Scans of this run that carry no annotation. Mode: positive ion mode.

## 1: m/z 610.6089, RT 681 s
MZ:
480.333; 481.326; 498.343; 499.294; 500.318
Rel. Int.:
47; 17; 100; 31; 4

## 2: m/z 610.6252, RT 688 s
MZ:
480.332; 481.342; 498.293; 499.330; 500.317
Rel. Int.:
48; 20; 100; 38; 5

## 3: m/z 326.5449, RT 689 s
MZ:
110.865; 186.189; 187.181
Rel. Int.:
3; 100; 14

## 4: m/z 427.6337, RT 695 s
MZ:
174.999; 267.106; 285.128; 293.228; 301.153; 303.131; 309.276; 315.098; 324.277; 325.257; 339.132; 363.163; 366.070; 381.178; 391.211; 408.242; 409.220; 410.220
Rel. Int.:
9; 17; 23; 11; 13; 31; 15; 17; 8; 8; 12; 13; 10; 9; 20; 54; 100; 35

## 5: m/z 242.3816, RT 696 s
MZ:
102.055; 116.064; 121.075; 123.149; 133.022; 147.022; 163.116; 198.991; 200.201; 213.131; 221.866; 222.999
Rel. Int.:
36; 54; 13; 14; 10; 14; 13; 20; 100; 13; 9; 35

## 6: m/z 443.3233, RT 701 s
MZ:
204.954; 255.032; 283.129; 299.100; 309.194; 315.162; 323.013; 341.270; 382.224; 397.231; 398.210; 407.277; 408.240; 423.251; 424.255; 425.247; 426.284; 427.242
Rel. Int.:
5; 5; 9; 9; 14; 11; 6; 6; 12; 9; 6; 12; 12; 18; 31; 31; 100; 8

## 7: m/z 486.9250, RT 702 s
MZ:
225.068; 230.094; 316.133; 359.098; 386.046; 391.194; 424.268; 426.221; 427.218; 442.191; 453.201; 455.195; 456.251; 464.309; 467.217; 468.325; 469.220; 470.277
Rel. Int.:
17; 73; 19; 24; 19; 25; 19; 21; 25; 21; 46; 25; 29; 18; 77; 84; 100; 56

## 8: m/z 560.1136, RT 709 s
MZ:
263.198; 381.753; 382.204; 382.727; 383.166; 384.125; 409.122; 411.168
Rel. Int.:
3; 5; 26; 13; 100; 30; 5; 3

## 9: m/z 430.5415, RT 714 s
MZ:
311.268; 312.221; 317.192; 393.265; 411.211; 412.239; 413.179
Rel. Int.:
100; 18; 3; 4; 9; 13; 4

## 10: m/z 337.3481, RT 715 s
MZ:
175.103; 190.876; 202.987; 203.861; 210.918; 215.070; 224.956; 225.954; 226.961; 227.925; 228.922; 245.143; 263.073; 279.021; 280.013; 280.969; 281.989; 319.159
Rel. Int.:
10; 15; 7; 8; 9; 11; 35; 52; 100; 19; 17; 21; 16; 22; 29; 79; 14; 7

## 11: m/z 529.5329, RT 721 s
MZ:
261.129; 329.129; 343.136; 345.060; 359.164; 397.200; 411.211; 413.274; 425.169; 427.279; 429.283; 479.215; 480.174; 495.259; 496.267; 497.208; 498.213; 511.360
Rel. Int.:
13; 51; 17; 22; 14; 14; 19; 20; 15; 32; 19; 81; 20; 67; 27; 100; 37; 14

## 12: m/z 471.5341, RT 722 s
MZ:
142.888; 279.023; 287.116; 339.084; 356.244; 391.187; 393.187; 399.240; 411.286; 413.268; 425.143; 435.263; 437.031; 437.313; 452.265; 453.210; 454.162; 455.201
Rel. Int.:
26; 23; 27; 23; 31; 59; 24; 26; 19; 39; 47; 21; 19; 41; 43; 100; 41; 58

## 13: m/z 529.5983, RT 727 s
MZ:
259.116; 311.129; 313.127; 329.136; 379.237; 381.222; 397.211; 398.230; 413.221; 429.202; 447.206; 449.175; 479.264; 495.230; 497.229; 498.242; 510.280; 511.229
Rel. Int.:
15; 17; 14; 58; 16; 32; 100; 32; 34; 19; 21; 22; 37; 19; 74; 24; 21; 18

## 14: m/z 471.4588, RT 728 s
MZ:
241.132; 311.237; 391.306; 392.285; 397.207; 398.268; 408.247; 409.268; 425.172; 435.268; 437.232; 438.380; 439.339; 451.319; 452.290; 453.238; 454.262; 455.215
Rel. Int.:
17; 34; 79; 22; 76; 32; 79; 26; 18; 18; 20; 29; 25; 16; 51; 100; 62; 19

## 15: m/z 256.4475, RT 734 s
MZ:
102.063; 109.140; 116.075; 121.030; 130.064; 144.078; 148.971; 158.009; 171.060; 172.043; 173.052; 177.020; 186.130; 187.137; 202.022; 214.072; 231.899; 239.053
Rel. Int.:
100; 7; 68; 6; 19; 7; 5; 5; 11; 8; 6; 5; 14; 5; 7; 15; 10; 9

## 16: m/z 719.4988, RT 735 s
MZ:
423.215; 457.135; 529.325; 547.292; 548.287; 638.322; 658.446; 659.296; 675.220; 676.308; 683.227; 684.375; 699.338; 700.323; 701.410; 702.161; 702.426; 703.343
Rel. Int.:
27; 30; 21; 78; 41; 20; 27; 32; 26; 38; 34; 23; 29; 60; 100; 43; 39; 27

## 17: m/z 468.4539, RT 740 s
MZ:
311.262; 312.220; 328.273; 368.293; 369.285; 370.214; 423.257; 449.155
Rel. Int.:
27; 4; 7; 100; 24; 3; 5; 5

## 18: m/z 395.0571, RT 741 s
MZ:
249.076; 251.131; 253.113; 265.147; 267.105; 269.146; 270.174; 293.175; 307.185; 309.172; 311.153; 312.160; 325.163; 335.216; 375.252; 376.257; 377.243; 378.228
Rel. Int.:
9; 33; 12; 9; 30; 36; 9; 41; 21; 12; 100; 16; 18; 14; 94; 36; 83; 23

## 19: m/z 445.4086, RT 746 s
MZ:
193.066; 257.161; 285.040; 303.146; 311.140; 317.167; 339.177; 357.208; 381.213; 383.228; 385.218; 391.249; 399.317; 409.263; 410.217; 412.391; 427.270; 428.244
Rel. Int.:
6; 5; 8; 11; 5; 11; 5; 9; 6; 12; 8; 6; 5; 18; 6; 5; 100; 24

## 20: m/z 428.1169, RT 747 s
MZ:
172.139; 219.087; 231.131; 233.117; 239.119; 243.089; 247.096; 257.162; 285.128; 315.148; 317.144; 358.262; 381.238; 391.241; 408.204; 409.209; 410.247; 411.147
Rel. Int.:
28; 13; 10; 13; 14; 12; 15; 9; 31; 10; 12; 12; 28; 26; 38; 100; 65; 14

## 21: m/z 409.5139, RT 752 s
MZ:
173.009; 175.095; 199.031; 211.096; 212.133; 225.124; 241.143; 245.059; 251.081; 267.084; 269.111; 270.074; 285.119; 307.080; 321.136; 391.224; 392.358; 393.230
Rel. Int.:
6; 4; 12; 64; 13; 6; 10; 5; 14; 10; 100; 16; 4; 6; 9; 23; 7; 11

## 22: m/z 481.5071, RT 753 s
MZ:
355.139; 356.166; 423.265
Rel. Int.:
100; 27; 12

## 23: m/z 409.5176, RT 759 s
MZ:
211.093; 212.099; 215.091; 241.053; 249.060; 251.116; 265.060; 267.080; 269.110; 270.084; 283.097; 285.109; 321.167; 336.090; 390.134; 391.240; 392.165; 393.351
Rel. Int.:
59; 18; 10; 12; 8; 10; 10; 20; 100; 13; 7; 8; 13; 13; 9; 44; 8; 14

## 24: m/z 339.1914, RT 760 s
MZ:
121.119; 135.100; 136.056; 149.053; 163.120; 170.853; 184.951; 188.913; 198.953; 224.956; 225.988; 238.978; 240.954; 247.131; 265.147; 266.270; 332.958; 335.010
Rel. Int.:
47; 39; 11; 26; 15; 18; 17; 20; 12; 34; 11; 28; 16; 25; 100; 18; 12; 12

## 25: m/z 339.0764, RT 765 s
MZ:
170.942; 184.956; 188.904; 190.936; 194.970; 198.955; 212.918; 224.965; 226.987; 238.998; 239.981; 240.996; 252.958; 267.044; 279.063; 295.001; 333.015; 335.025
Rel. Int.:
25; 24; 29; 19; 18; 26; 19; 73; 30; 100; 15; 37; 40; 17; 15; 15; 26; 19

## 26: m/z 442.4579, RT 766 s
MZ:
186.173; 187.162; 282.246; 300.221; 301.189; 409.223; 424.395
Rel. Int.:
100; 10; 11; 28; 5; 5; 8

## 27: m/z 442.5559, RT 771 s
MZ:
184.989; 186.141; 187.120; 229.088; 281.066; 282.340; 283.115; 300.186; 301.142; 405.124; 407.207; 408.167; 409.217; 410.224; 423.231; 424.250; 425.351; 426.193
Rel. Int.:
4; 100; 11; 6; 8; 14; 12; 24; 7; 5; 22; 6; 22; 11; 7; 25; 17; 6

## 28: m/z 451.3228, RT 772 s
MZ:
148.951; 151.043; 168.951; 325.059; 337.109; 339.157; 341.163; 379.167; 391.101; 406.101; 413.188; 414.180; 415.087; 419.259; 431.102; 432.297; 434.185; 435.231
Rel. Int.:
24; 17; 17; 16; 19; 31; 16; 18; 17; 100; 81; 39; 24; 15; 17; 19; 24; 59

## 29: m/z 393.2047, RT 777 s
MZ:
209.069; 227.061; 249.105; 251.079; 267.134; 268.152; 291.145; 305.138; 309.123; 323.139; 375.253; 376.230
Rel. Int.:
4; 10; 11; 3; 30; 5; 10; 9; 6; 5; 100; 24

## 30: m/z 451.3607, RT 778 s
MZ:
237.241; 239.004; 307.136; 319.286; 334.094; 339.126; 379.293; 393.289; 406.200; 413.149; 414.093; 415.115; 416.203; 431.219; 432.252; 433.181; 434.240; 435.278
Rel. Int.:
7; 15; 8; 8; 8; 16; 12; 15; 10; 14; 13; 8; 8; 9; 16; 100; 56; 29

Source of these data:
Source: Fungi
Mass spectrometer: amaZon X
Preparation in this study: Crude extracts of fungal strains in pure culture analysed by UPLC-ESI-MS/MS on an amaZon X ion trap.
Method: UPLC-ESI-MS/MS, amaZon X
Setting: root endosphere isolate
Material: crude extract of pure fungal culture
Title: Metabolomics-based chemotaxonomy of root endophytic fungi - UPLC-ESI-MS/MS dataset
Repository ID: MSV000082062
